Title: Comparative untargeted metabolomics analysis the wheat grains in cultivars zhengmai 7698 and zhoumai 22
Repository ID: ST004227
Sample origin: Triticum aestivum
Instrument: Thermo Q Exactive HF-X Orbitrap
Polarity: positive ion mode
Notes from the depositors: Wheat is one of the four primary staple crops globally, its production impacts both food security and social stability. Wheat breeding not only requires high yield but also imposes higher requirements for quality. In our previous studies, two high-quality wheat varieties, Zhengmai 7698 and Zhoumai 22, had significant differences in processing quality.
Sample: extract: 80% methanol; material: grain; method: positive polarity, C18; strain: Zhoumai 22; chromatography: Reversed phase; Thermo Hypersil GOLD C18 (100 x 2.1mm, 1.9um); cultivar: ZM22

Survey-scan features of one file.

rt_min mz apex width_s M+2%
6.69 393.224 1.3e7 4 -
6.69 353.170 1.1e7 4 -
6.69 442.367 1.0e7 5 -
6.69 423.319 6.1e6 3 -
6.69 383.327 4.7e6 5 -
6.72 644.451 1.2e7 3 -
6.72 367.332 4.9e6 6 -
6.73 464.306 2.9e7 5 6
6.73 281.138 2.3e7 5 -
6.73 135.080 2.2e7 5 -
6.73 243.096 2.1e7 5 -
6.73 434.185 2.0e7 3 -
6.73 505.181 1.9e7 5 10
6.73 460.269 1.3e7 8 -
6.73 227.083 1.2e7 4 -
6.73 846.442 1.0e7 4 -
6.73 287.091 7.8e6 4 -
6.73 236.088 6.9e6 4 -
6.73 227.070 5.9e6 4 -
6.73 397.200 5.6e6 5 -
6.73 295.118 5.1e6 5 -
6.73 401.337 5.0e6 6 -
6.73 531.273 4.8e6 3 -
6.73 107.086 4.5e6 5 -
6.73 133.065 4.4e6 6 -
6.73 599.340 4.2e6 5 -
6.74 823.329 1.6e7 4 15
6.74 521.146 1.1e7 5 -
6.74 252.101 1.1e7 5 -
6.74 245.081 9.1e6 4 -
6.74 483.186 8.4e6 5 23
6.74 267.157 8.1e6 5 -
6.74 221.627 5.1e6 6 -
6.74 514.316 4.8e6 8 -
6.75 249.110 1.5e7 4 -
6.75 867.371 1.2e7 5 -
6.75 355.245 5.4e6 6 -
6.75 115.054 5.2e6 6 -
6.75 117.070 4.2e6 6 -
6.75 259.109 3.9e6 5 -
6.76 385.342 9.0e6 5 -
6.76 369.263 6.9e6 4 -
6.76 437.259 5.8e6 2 -
6.76 461.273 4.0e6 8 -
6.77 287.162 2.9e7 5 -
6.77 253.141 5.6e6 4 -
6.78 265.178 1.4e7 15 -
6.78 285.144 5.6e6 5 -
6.78 428.353 5.3e6 5 -
6.78 249.146 4.0e6 7 -
6.79 414.236 1.9e7 4 -
6.79 259.130 6.2e6 4 -
6.79 170.096 5.8e6 4 -
6.79 392.254 4.6e6 4 -
6.80 428.390 1.0e7 5 -
6.80 425.250 4.8e6 6 -
6.80 419.289 4.6e6 9 -
6.81 397.305 1.7e7 6 -
6.81 375.322 9.1e6 4 -
6.81 221.151 5.5e6 5 -
6.81 395.289 5.3e6 6 -
6.81 338.267 5.1e6 6 -
6.82 319.188 1.9e7 4 -
6.82 416.389 8.1e6 4 -
6.82 289.141 5.5e6 4 -
6.82 294.204 5.2e6 4 -
6.82 817.497 4.6e6 4 -
6.82 391.209 4.0e6 4 -
6.83 363.300 2.6e7 5 -
6.83 133.035 1.5e7 74 -
6.83 424.357 1.3e7 5 -
6.83 315.157 8.8e6 5 -
6.83 345.240 4.1e6 5 -
6.85 273.110 1.5e7 4 -
6.86 167.070 2.7e7 4 -
6.86 239.664 2.2e7 5 -
6.86 373.211 1.2e7 4 35
6.86 434.259 1.1e7 4 -
6.86 449.283 8.3e6 5 -
6.86 309.123 7.6e6 4 -
6.86 463.298 7.1e6 4 -
6.86 410.129 6.8e6 4 -
6.86 367.246 6.7e6 8 -
6.86 448.275 5.7e6 5 -
6.86 121.029 5.6e6 4 -
6.86 331.104 4.3e6 4 -
6.86 365.316 3.9e6 4 -
6.86 311.080 3.9e6 4 -
6.87 149.060 8.9e6 4 -
6.87 181.122 8.2e6 4 -
6.87 304.299 6.1e6 4 -
6.87 251.162 5.5e6 15 -
6.87 203.104 4.7e6 5 -
6.87 327.122 4.4e6 4 -
6.87 477.313 4.2e6 4 -
6.88 411.362 1.6e7 48 -
6.88 310.235 5.9e6 6 -
6.88 291.156 4.4e6 5 -
6.89 649.501 4.4e6 23 -
6.90 310.271 2.4e7 5 -
6.91 371.279 2.1e7 4 -
6.91 336.251 1.9e7 24 -
6.91 353.268 1.1e7 4 -
6.91 332.316 7.4e6 4 -
6.91 473.241 6.2e6 4 -
6.91 427.245 4.0e6 5 -
6.91 421.256 3.9e6 5 -
6.92 353.200 2.2e7 4 -
6.92 297.242 1.9e7 4 -
6.92 315.253 8.8e6 4 -
6.92 261.221 7.8e6 5 -
6.92 347.183 5.7e6 4 -
6.92 347.125 4.6e6 5 -
6.92 385.225 4.4e6 4 -
6.93 278.209 6.7e6 7 -
6.94 184.170 8.5e6 5 -
6.94 412.366 4.7e6 36 -
6.94 206.152 8.3e6 5 -
6.95 256.264 3.8e6 6 -
6.96 288.148 7.1e6 4 -
6.96 390.261 4.2e6 5 -
6.97 401.278 7.7e6 5 -
6.97 441.273 4.9e6 4 -
6.97 361.285 4.4e6 5 -
6.98 495.344 9.9e6 4 -
6.99 365.266 1.2e7 5 -
6.99 297.196 1.0e7 4 -
6.99 319.178 5.6e6 4 -
6.99 525.303 4.6e6 9 -
7.01 299.162 6.0e6 5 -
7.02 381.261 2.6e7 5 -
7.02 430.405 1.8e7 4 -
7.02 442.368 9.9e6 5 -
7.02 360.251 6.1e6 5 -
7.02 351.120 4.7e6 4 -
7.02 281.172 4.2e6 5 -
7.03 243.136 1.7e7 4 -
7.03 277.216 1.1e7 8 -
7.03 351.184 7.7e6 5 -
7.03 451.209 4.3e6 7 -
7.03 417.309 4.2e6 5 -
7.04 295.227 5.8e6 12 -
7.04 429.273 5.1e6 5 -
7.05 338.266 1.9e7 6 -
7.05 567.293 1.4e7 5 8
7.06 290.209 1.4e7 10 -
7.06 351.214 1.3e7 9 -
7.06 383.277 7.0e6 5 -
7.06 426.373 6.3e6 5 -
7.06 430.368 6.2e6 4 -
7.07 425.335 7.9e6 4 -
7.07 361.235 6.0e6 12 -
7.07 223.064 5.3e6 7 -
7.08 297.186 6.6e6 41 -
7.08 311.201 5.5e6 48 -
7.09 367.282 6.9e6 6 -
7.09 409.340 6.2e6 4 -
7.09 267.193 6.0e6 6 -
7.09 387.358 4.3e6 4 -
7.10 363.251 6.9e6 11 -
7.11 493.281 2.6e7 4 5
7.11 531.237 9.6e6 5 -
7.11 441.225 6.5e6 5 -
7.11 374.233 5.9e6 4 -
7.11 1007.537 4.3e6 4 -
7.12 537.245 1.4e7 5 -
7.12 507.293 4.9e6 5 -
7.13 317.172 1.5e7 4 -
7.14 395.288 2.1e7 5 -
7.14 355.295 1.2e7 5 -
7.14 373.306 4.4e6 5 -
7.15 331.188 9.2e6 7 -
7.15 293.211 7.2e6 12 -
7.15 238.178 6.1e6 4 -
7.17 316.321 2.8e7 5 -
7.17 357.201 1.5e7 7 -
7.17 389.230 8.3e6 9 -
7.18 301.177 2.5e7 4 -
7.18 294.241 1.0e7 12 -
7.18 383.210 5.3e6 5 -
7.18 323.159 4.9e6 5 -
7.19 302.305 8.7e6 4 -
7.20 279.232 2.7e7 4 -
7.20 385.226 1.3e7 4 -
7.20 353.200 1.1e7 4 -
7.20 297.242 9.5e6 4 -
7.20 311.258 4.7e6 4 -
7.20 315.253 3.9e6 4 -
7.20 261.138 3.8e6 4 -
7.21 299.162 1.3e7 4 -
7.21 277.180 7.0e6 4 -
7.21 351.253 5.7e6 5 -
7.22 555.313 8.9e6 7 -
7.23 360.251 7.2e6 7 -
7.24 393.261 9.4e6 5 -
7.25 367.245 6.4e6 16 -
7.25 431.277 3.8e6 5 -
7.26 257.151 1.5e7 4 -
7.27 389.266 1.1e7 5 -
7.27 574.312 4.8e6 5 -
7.27 313.177 4.5e6 13 -
7.27 552.329 3.9e6 5 -
7.28 444.383 1.0e7 4 -
7.29 362.266 1.7e7 7 -
7.29 558.317 7.7e6 7 -
7.29 198.185 7.5e6 5 -
7.29 350.266 4.6e6 25 -
7.29 536.335 4.3e6 7 -
7.29 403.293 4.1e6 4 -
7.30 220.167 1.0e7 5 -
7.30 288.193 3.9e6 6 -
7.31 249.185 2.9e7 4 -
7.31 271.167 2.2e7 4 -
7.31 303.099 6.5e6 4 -
7.31 431.325 5.1e6 5 -
7.32 298.274 6.9e6 9 -
7.34 295.188 5.9e6 4 -
7.35 208.167 1.9e7 4 -
7.35 278.248 1.4e7 10 -
7.35 246.146 1.1e7 5 -
7.35 395.277 6.1e6 5 -
7.35 332.219 5.2e6 9 -
7.35 413.287 4.3e6 5 -
7.35 245.175 4.2e6 5 -
7.36 529.278 5.6e6 5 -
7.37 239.162 8.1e6 5 -
7.37 343.295 5.6e6 5 -
7.37 301.214 5.0e6 7 -
7.38 365.277 1.3e7 4 -
7.38 240.232 5.9e6 5 -
7.39 351.090 7.3e6 47 -
7.39 471.308 4.1e6 5 -
7.40 431.288 1.4e7 4 10
7.41 291.193 1.2e7 5 -
7.41 167.023 9.6e6 152 -
7.41 437.339 9.4e6 24 -
7.41 274.178 4.1e6 4 -
7.42 479.297 1.2e7 4 -
7.42 332.316 1.2e7 4 -
7.42 339.251 9.4e6 8 -
7.43 272.295 1.4e7 4 -
7.43 310.235 5.1e6 5 -
7.44 133.035 1.7e7 142 -
7.44 134.996 1.3e7 152 -
7.44 351.251 9.2e6 8 -
7.45 301.125 4.7e6 9 -
7.45 289.154 4.0e6 8 -
7.46 398.762 4.3e6 73 -
7.46 301.161 4.3e6 5 -
7.47 445.304 8.0e6 5 -
7.48 251.198 7.3e6 4 -
7.48 291.229 4.1e6 5 -
7.49 463.206 2.2e7 6 -
7.49 409.256 2.2e7 4 -
7.49 355.227 1.2e7 5 -
7.49 321.167 8.0e6 4 -
7.49 338.303 5.2e6 4 -
7.49 436.269 4.3e6 8 -
7.49 423.214 4.3e6 5 -
7.50 282.279 1.7e7 12 -
7.50 191.086 1.2e7 4 -
7.50 327.232 1.0e7 6 -
7.50 535.221 9.9e6 5 -
7.50 277.120 7.4e6 4 -
7.50 262.178 5.5e6 5 -
7.50 341.247 5.0e6 5 -
7.50 485.188 3.9e6 7 -
7.51 353.268 1.1e7 6 -
7.51 599.503 4.7e6 87 -
7.53 857.515 1.5e7 80 20
7.53 407.182 4.1e6 5 -
7.54 383.204 1.8e7 5 -
7.54 248.162 7.5e6 5 -
7.54 121.029 4.2e6 9 -
7.55 181.050 2.7e7 9 -
7.55 279.159 2.5e7 9 -
7.55 339.191 2.3e7 5 -
7.55 575.503 8.9e6 91 -
7.55 579.293 8.0e6 4 -
7.55 263.237 7.2e6 7 -
7.55 336.230 5.8e6 7 -
7.55 880.501 4.4e6 60 -
7.55 347.190 4.3e6 5 -
7.55 299.068 3.9e6 4 -
7.56 382.226 4.7e6 7 -
7.58 512.334 1.4e7 5 -
7.58 368.425 4.0e6 5 -
7.58 330.204 4.0e6 4 -
7.58 292.225 1.7e7 5 -
7.58 534.316 1.5e7 5 -
7.58 451.354 1.0e7 25 -
7.59 319.225 1.6e7 5 -
7.59 272.295 6.4e6 5 -
7.59 419.240 5.0e6 5 -
7.60 349.235 5.2e6 12 -
7.61 419.183 7.2e6 5 -
7.61 362.266 4.8e6 5 -
7.61 599.116 3.8e6 5 -
7.62 319.130 2.5e7 4 -
7.62 297.148 5.9e6 4 -
7.63 429.373 6.9e6 21 -
7.64 337.177 5.6e6 4 -
7.65 339.251 1.9e7 5 -
7.65 220.131 1.1e7 4 -
7.65 881.514 1.0e7 68 -
7.65 399.770 6.5e6 62 -
7.65 361.233 4.6e6 4 -
7.65 267.193 4.3e6 4 -
7.66 879.497 9.7e6 64 -
7.66 367.245 7.3e6 5 -
7.67 297.262 9.6e6 8 -
7.67 310.235 8.6e6 11 -
7.68 318.218 4.7e6 5 -
7.68 281.295 4.4e6 5 -
7.68 352.225 4.2e6 8 -
7.69 234.183 2.2e7 5 -
7.69 212.201 1.8e7 5 -
7.69 380.211 1.0e7 8 -
7.69 266.209 5.9e6 5 -
7.70 309.204 6.0e6 5 -
7.71 431.288 7.1e6 4 -
7.71 223.064 4.7e6 6 -
7.71 217.156 4.5e6 4 -
7.71 297.082 4.0e6 7 -
7.72 334.214 2.3e7 8 -
7.72 261.221 1.6e7 8 -
7.72 882.518 5.4e6 67 -
7.72 903.497 5.1e6 58 -
7.73 298.274 4.0e6 6 -
7.75 363.251 8.3e6 11 -
7.75 345.240 7.2e6 5 -
7.76 382.227 5.9e6 6 -
7.76 764.519 4.3e6 69 -
7.76 347.256 4.3e6 6 -
7.77 316.180 1.2e7 4 -
7.77 284.153 6.8e6 4 -
7.77 281.267 6.5e6 5 -
7.77 336.231 4.9e6 6 -
7.77 281.191 4.2e6 68 -
7.77 324.251 3.8e6 5 -
7.78 445.304 4.7e6 4 -
7.79 179.143 4.4e6 5 -
7.80 206.115 1.0e7 5 -
7.80 365.200 6.8e6 11 -
7.81 447.323 1.7e7 21 -
7.81 485.360 9.7e6 23 -
7.82 330.337 2.9e7 4 -
7.82 351.251 1.6e7 5 -
7.82 150.015 4.8e6 132 -
7.83 315.193 2.1e7 5 -
7.83 296.228 7.4e6 12 -
7.83 425.341 5.4e6 19 -
7.84 405.261 1.7e7 8 -
7.84 365.268 1.2e7 9 -
7.84 387.250 7.7e6 8 -
7.84 453.334 7.5e6 21 -
7.85 446.316 5.7e6 7 -
7.85 247.131 4.4e6 5 -
7.87 322.272 2.2e7 6 -
7.87 301.084 1.5e7 4 -
7.87 353.268 4.9e6 11 -
7.88 349.205 2.0e7 5 -
7.88 301.214 9.1e6 5 -
7.88 409.194 7.6e6 5 -
7.88 403.177 5.1e6 5 -
7.88 317.180 4.6e6 5 -
7.88 335.189 4.0e6 5 -
7.89 367.215 8.9e6 5 -
7.89 309.242 6.9e6 6 -
7.89 477.181 6.3e6 5 -
7.89 346.332 3.8e6 5 -
7.90 455.241 9.6e6 4 -
7.91 339.191 2.5e7 12 -
7.91 284.295 1.6e7 4 -
7.92 333.174 4.8e6 5 -
7.93 286.310 1.1e7 4 -
7.93 359.256 5.8e6 6 -
7.94 379.114 2.1e7 5 -
7.94 369.162 2.0e7 5 -
7.94 447.101 1.0e7 5 -
7.94 599.263 9.6e6 4 -
7.94 441.084 5.8e6 5 -
7.94 373.097 4.5e6 5 -
7.94 401.188 3.9e6 5 -
7.95 405.123 6.1e6 5 -
7.96 403.233 3.9e6 5 -
7.97 781.555 1.1e7 67 -
7.97 330.300 1.0e7 5 -
7.97 791.527 7.7e6 46 -
7.98 427.357 1.0e7 22 -
7.98 554.514 4.1e6 39 -
7.98 299.306 4.0e6 5 -
8.00 293.209 2.8e7 4 -
8.00 242.284 1.4e7 4 -
8.00 507.308 7.7e6 4 -
8.02 249.183 1.7e7 5 -
8.03 334.235 5.7e6 5 -
8.04 358.164 4.4e6 4 -
8.05 415.282 6.0e6 5 -
8.05 111.021 4.3e6 205 -
